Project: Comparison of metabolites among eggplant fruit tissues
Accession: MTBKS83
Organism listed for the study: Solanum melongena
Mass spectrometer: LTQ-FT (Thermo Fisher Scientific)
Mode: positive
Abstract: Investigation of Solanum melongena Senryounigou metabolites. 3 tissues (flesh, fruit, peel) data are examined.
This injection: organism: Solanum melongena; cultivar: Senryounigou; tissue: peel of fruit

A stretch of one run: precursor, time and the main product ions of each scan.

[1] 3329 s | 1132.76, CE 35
1101.47/100

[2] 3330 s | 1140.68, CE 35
1081.64/100;
1082.67/61;
1121.69/39;
1083.69/25;
1122.74/24;
1123.69/9;
1084.78/5;
1010.66/5

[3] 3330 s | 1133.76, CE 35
1101.45/100;
1102.60/52

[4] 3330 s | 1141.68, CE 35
1081.64/100;
1082.62/67;
1121.69/40;
1083.66/31;
1122.71/25;
1123.71/12;
1084.69/8;
1124.76/4;
1010.57/4

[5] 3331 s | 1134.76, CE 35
1101.53/100;
1102.55/87;
1103.60/23

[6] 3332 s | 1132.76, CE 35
1101.40/100;
1043.53/4

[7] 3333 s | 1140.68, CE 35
1081.63/100;
1082.66/53;
1121.73/34;
1083.70/21;
1122.70/21;
1123.74/8;
1084.68/5

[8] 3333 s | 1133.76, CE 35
1101.51/100;
1102.53/50

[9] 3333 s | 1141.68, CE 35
1081.60/100;
1082.67/55;
1121.70/37;
1083.71/23;
1122.72/22;
1084.70/9;
1123.68/7

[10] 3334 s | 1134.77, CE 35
1102.50/100;
1101.53/96;
1103.60/26

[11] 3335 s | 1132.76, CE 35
1101.49/100

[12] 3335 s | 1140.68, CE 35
1081.62/100;
1082.66/52;
1121.65/36;
1083.69/25;
1122.64/20;
1123.69/9;
1084.61/6;
1010.51/5;
1124.73/4;
1053.72/4

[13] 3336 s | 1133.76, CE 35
1101.53/100;
1102.49/50

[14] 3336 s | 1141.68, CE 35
1081.62/100;
1082.70/63;
1121.70/44;
1122.73/27;
1083.70/25;
1123.67/11;
1084.70/6;
1010.63/4

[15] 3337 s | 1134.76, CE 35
1101.51/100;
1102.51/95;
1103.55/26

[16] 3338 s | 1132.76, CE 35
1101.47/100;
1102.54/7

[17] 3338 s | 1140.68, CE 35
1081.64/100;
1082.64/58;
1121.69/39;
1122.66/25;
1083.66/20;
1123.70/13;
1084.67/6

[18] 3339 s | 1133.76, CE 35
1101.49/100;
1102.48/55

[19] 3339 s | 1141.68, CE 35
1081.64/100;
1082.65/55;
1121.68/34;
1122.70/24;
1083.64/24;
1123.71/9;
1084.61/8;
1010.59/5

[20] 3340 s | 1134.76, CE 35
1102.48/100;
1101.48/97;
1103.53/29

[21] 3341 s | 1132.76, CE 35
1101.43/100;
1102.44/6;
1043.53/5

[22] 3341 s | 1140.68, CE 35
1081.60/100;
1082.62/52;
1121.66/40;
1122.65/26;
1083.71/23;
1123.61/11;
1084.67/7;
1010.58/5

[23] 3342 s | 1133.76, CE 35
1101.44/100;
1102.50/48

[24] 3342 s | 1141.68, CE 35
1081.62/100;
1082.65/65;
1121.73/37;
1083.62/29;
1122.70/24;
1084.64/12;
1123.66/10

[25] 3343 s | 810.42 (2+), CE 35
736.58/100;
680.07/84;
1164.65/22;
788.21/19;
666.05/18;
680.96/16;
737.55/13;
1165.72/12;
1221.55/10;
793.48/10;
1066.45/8;
1065.53/7;
722.54/7;
667.16/6

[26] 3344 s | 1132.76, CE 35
1101.47/100;
1102.50/7

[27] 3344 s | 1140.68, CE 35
1081.63/100;
1082.65/55;
1121.69/43;
1083.68/26;
1122.72/21;
1123.72/8;
1084.77/6;
1080.99/5;
1111.68/4

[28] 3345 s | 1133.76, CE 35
1101.44/100;
1102.57/47

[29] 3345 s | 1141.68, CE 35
1081.62/100;
1082.65/63;
1121.66/39;
1122.71/25;
1083.64/22;
1123.69/9;
1084.61/7;
1010.57/5

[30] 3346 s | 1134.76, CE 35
1101.52/100;
1102.48/84;
1103.55/27

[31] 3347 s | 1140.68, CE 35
1081.64/100;
1082.64/55;
1121.66/39;
1083.64/25;
1122.72/24;
1123.75/10;
1084.74/6;
1010.58/4

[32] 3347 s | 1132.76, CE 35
1101.47/100;
1043.54/4;
1102.57/4

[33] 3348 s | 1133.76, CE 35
1101.43/100;
1102.54/55

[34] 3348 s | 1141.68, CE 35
1081.63/100;
1082.66/60;
1121.66/38;
1083.69/25;
1122.67/25;
1123.67/10;
1084.77/7;
1010.65/6

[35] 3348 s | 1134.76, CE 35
1101.47/100;
1102.50/82;
1103.50/23

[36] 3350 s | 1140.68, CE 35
1081.65/100;
1082.69/52;
1121.60/37;
1122.67/23;
1083.72/19;
1123.68/10;
1084.63/5;
1010.63/4

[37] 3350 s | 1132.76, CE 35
1101.46/100;
1043.49/5;
1102.54/4

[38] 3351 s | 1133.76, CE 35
1101.45/100;
1102.52/45

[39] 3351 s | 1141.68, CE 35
1081.61/100;
1082.69/59;
1121.69/40;
1083.68/26;
1122.64/17;
1123.66/10;
1084.77/7;
1010.66/4

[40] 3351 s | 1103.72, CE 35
665.37/100;
666.34/40;
1043.43/34;
1083.65/20;
647.42/19;
485.39/16;
1084.54/13;
1044.45/12;
667.39/10;
607.34/10;
892.43/9;
486.43/9;
648.38/7;
893.38/7

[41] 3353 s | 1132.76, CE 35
1101.48/100;
1102.57/5

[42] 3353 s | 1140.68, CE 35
1081.63/100;
1082.65/55;
1121.68/34;
1122.69/22;
1083.64/21;
1123.65/8;
1010.56/5;
1084.74/5

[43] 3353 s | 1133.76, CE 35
1101.43/100;
1102.49/43

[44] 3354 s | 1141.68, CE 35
1081.63/100;
1082.69/62;
1121.65/39;
1083.69/28;
1122.66/26;
1123.71/10;
1084.78/7;
1010.57/5;
1053.61/4

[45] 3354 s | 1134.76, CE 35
1101.48/100;
1102.49/79;
1103.47/19

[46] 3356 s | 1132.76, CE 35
1101.44/100;
1043.64/5;
665.33/4

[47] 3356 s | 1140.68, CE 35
1081.63/100;
1082.63/63;
1121.68/34;
1083.66/28;
1122.62/26;
1123.68/10;
1084.70/6;
1053.74/6

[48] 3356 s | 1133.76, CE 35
1101.53/100;
1102.51/53

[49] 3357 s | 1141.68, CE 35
1081.64/100;
1082.69/63;
1121.68/45;
1122.61/29;
1083.67/26;
1123.54/13;
1084.71/8;
1010.65/4

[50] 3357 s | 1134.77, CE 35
1101.47/100;
1102.50/91;
1103.53/21

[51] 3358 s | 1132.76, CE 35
1101.46/100;
1043.54/7;
1102.63/5

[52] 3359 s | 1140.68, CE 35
1081.60/100;
1082.68/57;
1121.68/37;
1083.69/25;
1122.71/21;
1123.74/10;
1084.77/5

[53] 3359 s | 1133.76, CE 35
1101.47/100;
1102.51/55

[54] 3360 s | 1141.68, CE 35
1081.66/100;
1082.68/70;
1121.66/38;
1122.67/28;
1083.67/27;
1123.77/13;
1084.74/10;
1124.85/6;
1010.69/5;
1054.62/4

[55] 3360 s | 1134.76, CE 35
1101.47/100;
1102.50/92;
1103.48/20;
1044.32/4

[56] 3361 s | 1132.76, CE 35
1101.47/100;
1043.49/4

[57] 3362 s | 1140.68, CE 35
1081.67/100;
1082.67/58;
1121.74/39;
1122.64/20;
1083.62/19;
1123.72/9;
1084.60/7;
1053.63/5;
1010.67/5

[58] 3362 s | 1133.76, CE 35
1101.47/100;
1102.51/46

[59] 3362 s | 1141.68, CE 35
1081.61/100;
1082.62/55;
1121.67/37;
1083.68/28;
1122.68/24;
1123.73/9;
1010.54/6;
1084.68/6

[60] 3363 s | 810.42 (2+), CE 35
680.13/100;
736.47/97;
737.14/65;
1164.57/26;
722.72/24;
788.27/17;
1222.62/15;
681.09/14;
666.07/13;
1065.60/13;
1221.57/12;
727.71/11;
793.40/10;
789.05/8

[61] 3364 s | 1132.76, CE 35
1101.46/100

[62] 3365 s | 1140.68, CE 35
1081.68/100;
1082.68/59;
1121.70/38;
1122.72/24;
1083.65/20;
1123.68/9;
1010.53/6;
1084.67/6;
1053.60/5;
1124.61/4

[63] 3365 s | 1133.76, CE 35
1101.49/100;
1102.50/50

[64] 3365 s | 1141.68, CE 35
1081.65/100;
1082.66/54;
1121.66/35;
1122.64/25;
1083.63/23;
1123.68/10;
1084.65/8

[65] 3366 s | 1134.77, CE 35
1101.46/100;
1102.47/92;
1103.54/28

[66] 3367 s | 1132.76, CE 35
1101.46/100;
1102.51/5

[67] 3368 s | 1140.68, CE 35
1081.64/100;
1082.67/56;
1121.70/36;
1122.73/20;
1083.70/18;
1123.74/7;
1084.69/4;
1010.60/4;
1111.47/4

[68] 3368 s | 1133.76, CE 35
1101.45/100;
1102.50/57;
1043.41/5

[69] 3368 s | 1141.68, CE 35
1081.70/100;
1082.69/59;
1121.71/39;
1122.66/23;
1083.69/21;
1123.65/12;
1084.70/9;
1010.61/5

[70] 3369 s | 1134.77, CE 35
1101.49/100;
1102.50/78;
1103.45/18

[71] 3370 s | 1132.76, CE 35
1101.50/100;
1043.51/5;
1102.50/4

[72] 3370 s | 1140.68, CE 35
1081.63/100;
1082.66/58;
1121.64/36;
1083.65/25;
1122.67/24;
1084.74/6;
1123.67/6

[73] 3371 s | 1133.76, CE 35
1101.51/100;
1102.52/45

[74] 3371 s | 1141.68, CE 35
1081.62/100;
1082.66/62;
1121.70/39;
1083.65/25;
1122.72/25;
1123.64/11;
1084.65/7;
1111.44/4

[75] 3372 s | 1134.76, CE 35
1101.48/100;
1102.51/91;
1103.49/26

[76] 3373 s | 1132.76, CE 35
1101.44/100

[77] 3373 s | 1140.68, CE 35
1081.59/100;
1082.69/56;
1121.65/38;
1083.71/23;
1122.64/21;
1123.63/10;
1084.69/6;
1010.53/5;
1053.72/5

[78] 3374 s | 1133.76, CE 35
1101.55/100;
1102.55/54;
1100.94/10

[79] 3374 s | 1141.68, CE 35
1081.61/100;
1082.66/57;
1121.70/30;
1122.63/25;
1083.73/23;
1123.64/13;
1010.56/6;
1084.72/5

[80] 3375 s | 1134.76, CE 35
1101.50/100;
1102.53/100;
1103.49/22

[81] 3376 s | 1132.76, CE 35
1101.47/100;
1043.55/4

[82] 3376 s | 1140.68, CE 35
1081.69/100;
1082.70/58;
1121.69/37;
1122.78/22;
1083.68/18;
1123.76/9;
1084.71/7

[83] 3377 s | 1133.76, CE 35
1101.48/100;
1102.51/45

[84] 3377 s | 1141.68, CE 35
1081.61/100;
1082.66/62;
1121.70/37;
1122.67/27;
1083.64/24;
1123.70/9;
1084.65/8

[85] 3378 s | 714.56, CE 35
696.36/100;
534.32/19;
697.36/8;
571.54/5

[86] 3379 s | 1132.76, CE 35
1101.43/100;
1043.50/4

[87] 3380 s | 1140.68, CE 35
1081.65/100;
1082.68/52;
1121.67/36;
1083.65/20;
1122.72/16;
1123.63/7;
1084.59/5

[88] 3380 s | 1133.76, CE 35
1101.49/100;
1102.51/50

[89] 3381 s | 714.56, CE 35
696.34/100;
534.48/16;
697.55/6

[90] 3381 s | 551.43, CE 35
533.44/100;
411.39/46;
267.30/29;
495.45/27;
315.33/26;
429.21/26;
279.23/25;
459.47/25;
324.24/24;
265.31/23;
373.58/19;
171.14/19;
453.42/18;
197.32/18

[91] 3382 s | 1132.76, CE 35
1101.44/100;
1043.38/5
